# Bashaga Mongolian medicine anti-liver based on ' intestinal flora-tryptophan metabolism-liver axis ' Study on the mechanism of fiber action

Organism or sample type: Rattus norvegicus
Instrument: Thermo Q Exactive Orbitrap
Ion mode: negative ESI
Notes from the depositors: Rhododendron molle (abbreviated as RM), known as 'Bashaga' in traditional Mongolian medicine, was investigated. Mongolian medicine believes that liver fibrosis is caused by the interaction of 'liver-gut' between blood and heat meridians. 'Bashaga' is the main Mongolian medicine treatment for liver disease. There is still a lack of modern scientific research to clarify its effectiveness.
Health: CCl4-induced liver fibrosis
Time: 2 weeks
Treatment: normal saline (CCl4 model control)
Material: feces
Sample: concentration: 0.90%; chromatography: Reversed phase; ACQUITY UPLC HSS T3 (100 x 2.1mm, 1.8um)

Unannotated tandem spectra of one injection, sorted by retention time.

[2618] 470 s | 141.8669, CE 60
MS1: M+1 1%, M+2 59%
Large [above 20% of base peak]: 51.438; 61.333; 71.540; 82.040; 91.054; 92.344; 105.167; 108.807; 123.485.

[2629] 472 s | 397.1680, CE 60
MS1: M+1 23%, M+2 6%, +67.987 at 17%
Medium [5-20%]: 72.954; 115.919; 122.116; 124.877; 132.134. Large [above 20% of base peak]: 99.925; 116.927.

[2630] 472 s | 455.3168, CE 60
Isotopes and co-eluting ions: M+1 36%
Medium [5-20%]: 103.874. Large [above 20% of base peak]: 68.965; 78.957; 251.221; 299.083; 402.493.

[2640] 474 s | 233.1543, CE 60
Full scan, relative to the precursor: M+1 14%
Medium [5-20%]: 70.911; 94.952; 159.107. Large [above 20% of base peak]: 136.868; 217.124; 233.154.

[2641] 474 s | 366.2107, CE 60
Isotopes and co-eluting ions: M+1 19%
Large [above 20% of base peak]: 52.221; 58.697; 92.340; 96.789; 106.097; 225.813; 341.481.

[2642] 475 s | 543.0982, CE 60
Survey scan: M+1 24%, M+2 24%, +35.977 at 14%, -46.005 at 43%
Large [above 20% of base peak]: 61.987; 72.891; 141.102; 184.181; 215.794; 235.075; 521.094.

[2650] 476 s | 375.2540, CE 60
Large [above 20% of base peak]: 53.073; 55.409; 76.392; 78.938; 88.305; 92.340; 92.344.

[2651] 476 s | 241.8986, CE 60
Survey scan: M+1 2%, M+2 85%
Small [below 5%]: 99.029; 132.159; 134.893. Large [above 20% of base peak]: 61.987; 103.919.

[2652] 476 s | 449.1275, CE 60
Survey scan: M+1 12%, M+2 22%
Medium [5-20%]: 78.342; 92.336; 106.542; 138.084; 397.773. Large [above 20% of base peak]: 61.987; 92.343.

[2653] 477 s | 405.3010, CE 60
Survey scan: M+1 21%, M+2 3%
Large [above 20% of base peak]: 62.770; 63.845; 66.723; 92.343.

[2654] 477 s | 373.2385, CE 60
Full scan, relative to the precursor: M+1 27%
Medium [5-20%]: 56.072; 62.902; 149.060. Large [above 20% of base peak]: 79.956.

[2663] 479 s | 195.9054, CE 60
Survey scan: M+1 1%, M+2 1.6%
Small [below 5%]: 189.958. Medium [5-20%]: 61.987. Large [above 20% of base peak]: 103.919; 160.841.

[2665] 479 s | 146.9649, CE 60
Small [below 5%]: 87.924. Large [above 20% of base peak]: 61.987.

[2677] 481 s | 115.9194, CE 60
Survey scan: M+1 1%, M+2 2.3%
Small [below 5%]: 100.925. Medium [5-20%]: 115.919. Large [above 20% of base peak]: 99.924.

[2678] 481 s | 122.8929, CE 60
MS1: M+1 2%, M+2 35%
Large [above 20% of base peak]: 58.081; 61.987; 95.012; 110.878.

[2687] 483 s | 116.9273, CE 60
Medium [5-20%]: 100.924; 116.927. Large [above 20% of base peak]: 99.924.

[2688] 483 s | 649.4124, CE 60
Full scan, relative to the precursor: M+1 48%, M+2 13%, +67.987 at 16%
Large [above 20% of base peak]: 74.002; 115.110; 120.903; 134.039; 244.219; 405.953; 427.327; 510.858.

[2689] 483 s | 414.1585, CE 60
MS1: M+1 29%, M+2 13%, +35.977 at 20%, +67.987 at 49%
Medium [5-20%]: 97.930; 319.229. Large [above 20% of base peak]: 61.987; 99.924.

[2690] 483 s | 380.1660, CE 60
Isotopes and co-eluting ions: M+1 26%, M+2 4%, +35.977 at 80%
Small [below 5%]: 94.930; 100.924; 115.920; 116.927; 244.944. Large [above 20% of base peak]: 99.924.

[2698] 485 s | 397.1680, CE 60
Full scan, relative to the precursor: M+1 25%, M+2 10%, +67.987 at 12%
Small [below 5%]: 57.033; 100.925; 103.918; 105.033; 117.928; 331.751. Medium [5-20%]: 100.932. Large [above 20% of base peak]: 99.924; 115.919; 116.927.

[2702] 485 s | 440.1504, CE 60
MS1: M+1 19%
Large [above 20% of base peak]: 50.869; 52.493; 53.299; 61.868; 63.590; 84.342; 92.341; 92.346; 102.972; 110.212; 119.450; 232.659; 288.152.

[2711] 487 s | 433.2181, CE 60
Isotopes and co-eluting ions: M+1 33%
Large [above 20% of base peak]: 147.048; 339.063; 346.955; 384.679.

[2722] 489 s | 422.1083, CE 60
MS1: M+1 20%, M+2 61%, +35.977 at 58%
Small [below 5%]: 59.965; 63.020. Medium [5-20%]: 71.012; 76.023; 139.888; 152.895. Large [above 20% of base peak]: 125.872; 126.880; 157.862.

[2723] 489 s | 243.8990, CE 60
Large [above 20% of base peak]: 61.987.

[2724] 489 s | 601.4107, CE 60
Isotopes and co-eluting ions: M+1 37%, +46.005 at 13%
Large [above 20% of base peak]: 150.897; 170.934; 190.167; 197.094.

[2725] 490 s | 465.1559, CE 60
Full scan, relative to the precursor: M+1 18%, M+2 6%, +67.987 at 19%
Large [above 20% of base peak]: 78.957; 96.959; 99.924; 125.095.

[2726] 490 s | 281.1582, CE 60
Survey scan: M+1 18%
Large [above 20% of base peak]: 69.703; 75.533; 146.699; 172.667.

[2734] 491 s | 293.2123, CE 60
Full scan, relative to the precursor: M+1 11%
Large [above 20% of base peak]: 108.843; 139.131; 176.999; 186.121.

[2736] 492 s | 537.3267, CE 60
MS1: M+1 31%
Large [above 20% of base peak]: 78.958; 79.956; 95.951; 96.959; 276.096; 484.006.

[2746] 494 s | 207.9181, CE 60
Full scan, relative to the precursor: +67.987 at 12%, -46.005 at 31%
Medium [5-20%]: 50.108; 57.691; 92.343; 98.827; 118.693; 127.869; 144.313; 201.712. Large [above 20% of base peak]: 61.987.
